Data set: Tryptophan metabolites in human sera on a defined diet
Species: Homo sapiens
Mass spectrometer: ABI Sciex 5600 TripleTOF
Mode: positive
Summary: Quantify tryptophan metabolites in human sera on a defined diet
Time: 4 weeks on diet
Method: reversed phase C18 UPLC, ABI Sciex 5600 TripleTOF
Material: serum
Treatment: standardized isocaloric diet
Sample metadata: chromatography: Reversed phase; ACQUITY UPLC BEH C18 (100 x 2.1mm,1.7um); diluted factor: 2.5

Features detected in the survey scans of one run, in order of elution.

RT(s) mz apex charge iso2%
472 210.132 5.7e2 - -
472 352.352 5.6e2 - -
472 253.172 5.3e2 - -
472 97.970 4.8e2 - -
472 194.136 4.6e2 - -
472 186.976 4.3e2 - -
472 325.198 3.7e2 - -
472 239.151 3.5e2 - -
472 277.175 3.1e2 - -
472 339.278 3.0e2 - -
472 351.349 2.8e2 - -
472 235.193 2.6e2 - -
472 236.194 2.5e2 - -
472 371.145 2.5e2 - -
472 239.262 2.4e2 - -
472 369.396 2.3e2 - -
472 235.121 2.1e2 - -
472 167.087 2.0e2 - -
472 172.151 2.0e2 - -
472 184.117 2.0e2 - -
472 153.105 2.0e2 - -
472 355.153 2.0e2 - -
472 235.159 1.9e2 - -
472 281.167 1.8e2 - -
472 265.173 1.6e2 - -
472 251.190 1.5e2 - -
472 156.122 1.4e2 - -
472 195.141 1.4e2 - -
472 218.129 1.3e2 - -
472 175.994 1.3e2 - -
472 253.133 1.3e2 - -
472 115.950 1.1e2 - -
472 98.068 1.1e2 - -
472 255.260 1.1e2 - -
472 112.087 1.1e2 - -
472 127.124 1.0e2 - -
472 186.241 9.6e1 - -
472 271.292 9.4e1 - -
472 151.935 9.2e1 - -
472 224.093 9.2e1 - -
